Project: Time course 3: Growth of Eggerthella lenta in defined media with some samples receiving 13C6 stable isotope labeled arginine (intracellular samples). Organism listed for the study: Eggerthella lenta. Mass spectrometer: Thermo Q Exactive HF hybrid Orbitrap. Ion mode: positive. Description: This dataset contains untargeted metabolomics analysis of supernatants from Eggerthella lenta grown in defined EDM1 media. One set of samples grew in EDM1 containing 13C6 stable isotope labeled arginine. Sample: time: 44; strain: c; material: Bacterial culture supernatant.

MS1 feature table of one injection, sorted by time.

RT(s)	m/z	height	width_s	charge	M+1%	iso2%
100	217.0980	7.8e4	25	-	-	-
100	214.2114	5.3e4	3	-	-	-
101	196.1552	5.9e5	5	-	-	-
101	168.1232	5.6e5	6	-	-	-
101	332.3312	5.0e5	3	1	20	-
101	184.0968	3.6e5	9	-	-	-
101	89.0598	2.8e5	6	-	-	-
101	99.9691	7.8e4	3	-	-	-
101	173.0787	7.5e4	5	-	-	-
101	100.0777	5.2e4	9	-	-	-
101	99.0554	4.8e4	15	-	-	-
102	124.0758	1.4e5	6	-	-	-
102	141.9899	1.2e5	8	-	-	-
102	196.2200	8.0e4	48	-	-	-
102	200.1279	7.3e4	5	-	-	-
102	136.0758	6.0e4	58	-	-	-
102	141.9528	3.3e5	8	-	-	-
102	284.2071	1.8e5	5	-	-	-
102	144.9626	7.8e4	40	-	-	-
102	390.7974	4.9e4	8	-	-	-
102	141.1024	4.2e4	7	-	-	-
103	304.2999	6.2e5	3	1	24	-
103	312.3627	8.7e4	2	-	-	-
103	214.1327	8.3e4	5	-	-	-
103	214.0501	4.9e4	5	-	-	-
103	139.9926	4.2e4	5	-	-	-
103	142.9912	3.6e5	3	-	-	-
103	123.0553	1.7e5	5	-	-	-
103	257.1792	8.7e4	9	-	-	-
104	99.9691	7.4e4	6	-	-	-
105	332.3161	4.5e5	25	-	-	-
105	141.9528	3.0e5	7	-	-	-
105	198.1769	2.6e5	12	-	-	-
105	140.9667	7.1e4	8	-	-	-
105	355.8768	5.9e4	9	-	-	-
105	114.9352	4.4e4	7	-	-	-
105	229.2000	4.1e4	5	-	-	-
105	156.1021	2.7e5	4	-	-	-
105	130.0501	5.6e4	8	-	-	-
105	117.0740	4.4e4	19	-	-	-
106	174.1128	1.4e5	3	-	-	-
106	309.8953	5.9e4	5	-	-	-
106	236.2125	5.5e4	4	-	-	-
106	90.0915	5.0e4	3	-	-	-
106	184.5399	4.5e4	8	-	-	-
106	93.0449	1.8e5	3	-	-	-
106	241.9988	1.2e5	3	-	-	-
106	140.0474	6.5e4	2	-	-	-
106	173.1284	4.9e4	2	-	-	-
106	243.9965	4.8e4	3	-	-	-
106	394.3524	4.8e4	3	-	-	-
107	146.0601	5.3e5	6	1	8	-
107	283.1752	3.4e5	5	-	-	-
107	99.0137	1.0e5	5	-	-	-
107	214.0601	9.7e4	2	-	-	-
107	214.1276	8.0e4	16	-	-	-
107	233.1218	6.6e4	4	-	-	-
107	234.1152	6.5e4	10	-	-	-
107	314.0144	4.9e4	9	-	-	-
107	215.1501	4.8e4	5	-	-	-
107	258.8860	4.3e4	4	-	-	-
107	214.1155	1.4e5	22	-	-	-
107	183.9849	1.1e5	5	-	-	-
107	200.0744	5.8e4	5	-	-	-
108	197.1677	8.0e4	19	-	-	-
108	228.1051	7.3e4	83	-	-	-
108	608.3852	5.2e4	8	-	-	-
108	196.1554	1.1e5	4	-	-	-
108	214.0551	8.4e4	13	-	-	-
108	140.9668	7.9e4	7	-	-	-
109	99.0134	7.8e4	4	-	-	-
109	99.0917	7.2e4	23	-	-	-
109	248.1287	6.2e4	6	-	-	-
109	241.2280	3.9e4	3	-	-	-
109	142.9913	3.6e5	54	-	-	-
109	141.9527	2.7e5	19	-	-	-
109	159.1129	2.6e5	13	-	-	-
109	182.9777	2.6e5	18	-	-	-
109	196.1615	2.4e5	6	-	-	-
109	379.2491	9.7e4	13	-	-	-
109	201.9763	5.3e4	9	-	-	-
109	299.3060	5.1e4	18	-	-	-
109	330.3199	4.5e4	5	-	-	-
109	164.1071	3.8e4	5	-	-	-
110	187.1267	1.9e5	352	-	-	-
110	196.1555	1.0e5	5	-	-	-
110	221.0112	7.5e4	4	-	-	-
110	87.0041	6.4e4	42	-	-	-
110	133.9270	4.9e4	27	-	-	-
110	214.0330	3.3e5	33	-	-	-
110	133.1054	2.0e5	147	-	-	-
110	218.1536	7.7e4	46	-	-	-
110	327.2019	7.1e4	5	-	-	-
110	194.1734	5.3e4	20	-	-	-
110	126.1026	5.0e4	6	-	-	-
110	177.9800	4.2e4	21	-	-	-
110	236.2131	4.2e4	6	-	-	-
110	80.0496	3.9e4	6	-	-	-
110	181.1335	3.7e4	8	-	-	-
111	333.3195	9.6e4	19	-	-	-
111	99.9692	8.3e4	7	-	-	-
111	143.0897	5.9e4	14	-	-	-
111	648.3804	5.8e4	12	-	-	-
111	338.3419	5.8e4	11	-	-	-
111	258.8859	5.2e4	2	-	-	-
111	73.0649	4.9e4	11	-	-	-
111	167.0896	4.7e4	21	-	-	-
111	355.9332	4.6e4	5	-	-	-
111	158.0814	4.5e4	3	-	-	-
111	218.0912	3.6e4	6	-	-	-
111	141.9525	2.7e5	12	-	-	-
111	125.0711	2.1e5	54	-	-	-
111	329.3165	1.7e5	29	-	-	-
111	428.2491	8.4e4	11	-	-	-
111	407.8239	7.6e4	38	-	-	-
111	104.9591	4.7e4	27	-	-	-
111	130.0975	4.6e4	4	-	-	-
112	136.0217	5.8e4	15	-	-	-
112	302.3053	4.8e4	6	-	-	-
113	158.0242	9.8e4	7	-	-	-
113	200.2371	8.6e4	20	-	-	-
113	141.9903	8.5e4	24	-	-	-
113	100.0778	4.7e4	6	-	-	-
114	258.2793	1.6e5	2	-	-	-
114	96.9610	1.5e5	48	-	-	-
114	389.2578	1.4e5	6	-	-	-
114	99.0137	8.9e4	5	-	-	-
114	337.1213	5.4e4	6	-	-	-
114	139.9600	4.7e4	10	-	-	-
114	161.9734	4.5e4	22	-	-	-
114	214.0300	2.8e5	3	1	15	-
114	214.0637	1.2e5	4	-	-	-
114	123.0936	6.0e4	3	-	-	-
114	159.0268	4.8e4	8	-	-	-
114	128.9631	4.5e4	6	-	-	-
114	214.2051	4.5e4	6	-	-	-
114	330.3199	4.4e4	6	-	-	-
114	316.7971	4.3e4	3	-	-	-
115	401.2621	1.0e5	5	-	-	-
115	183.0309	7.0e4	39	-	-	-
115	214.1288	6.3e4	6	-	-	-
115	423.2751	5.3e4	9	-	-	-
115	170.1289	4.8e4	8	-	-	-
115	111.0554	4.0e4	12	-	-	-
115	174.0550	4.0e4	8	-	-	-
115	399.2467	1.1e5	10	2	64	-
115	125.0904	4.9e4	37	-	-	-
115	394.7932	3.7e4	7	-	-	-
116	377.2336	6.8e4	12	-	-	-
116	143.1180	5.7e4	14	-	-	-
116	145.1053	4.2e4	14	-	-	-
116	228.2321	3.6e4	10	-	-	-
117	200.0742	5.2e4	29	-	-	-
117	213.9751	4.1e4	9	-	-	-
117	432.2808	5.9e5	5	1	18	-
117	472.2757	1.3e5	15	-	-	-
117	421.2597	8.6e4	19	-	-	-
117	187.1440	7.5e4	9	-	-	-
117	99.9692	7.4e4	4	-	-	-
117	140.9667	7.0e4	12	-	-	-
117	198.1958	6.8e4	12	-	-	-
117	438.3791	6.0e4	12	-	-	-
117	223.0543	5.6e4	5	-	-	-
117	100.0393	5.0e4	11	-	-	-
117	355.8767	4.9e4	4	-	-	-
117	100.0776	4.7e4	6	-	-	-
117	98.0137	4.5e4	10	-	-	-
117	394.3526	4.1e4	8	-	-	-
117	178.9905	3.6e4	6	-	-	-
118	230.2479	5.8e5	3	-	-	-
118	108.5176	6.1e4	43	-	-	-
118	77.9988	5.9e4	10	-	-	-
118	109.0762	5.1e4	3	-	-	-
118	338.3420	4.8e4	18	-	-	-
118	309.8955	4.4e4	12	-	-	-
119	158.1654	3.3e5	43	-	-	-
119	227.1754	1.9e5	11	-	-	-
119	516.3020	1.3e5	7	-	-	-
119	208.1542	9.3e4	13	-	-	-
119	141.9288	8.3e4	11	-	-	-
119	214.1374	6.0e4	4	-	-	-
119	228.0082	5.6e4	5	-	-	-
119	97.9651	5.3e4	8	-	-	-
119	236.2126	3.5e4	7	-	-	-
120	476.3070	3.9e5	6	1	33	-
120	370.3680	1.0e5	2	-	-	-
120	182.9691	7.2e4	27	-	-	-
120	99.9692	6.4e4	4	-	-	-
120	208.1698	5.1e4	17	-	-	-
120	137.9985	4.9e4	8	-	-	-
120	71.9722	4.4e4	7	-	-	-
120	131.1625	4.1e4	4	-	-	-
121	99.0136	7.7e4	5	-	-	-
121	214.2107	4.5e4	5	-	-	-
121	198.1598	4.3e4	13	-	-	-
121	509.7206	4.0e4	4	-	-	-
122	232.1369	1.1e5	11	-	-	-
122	330.3005	7.8e4	7	-	-	-
122	198.1741	7.4e4	7	-	-	-
122	99.9481	6.1e4	21	-	-	-
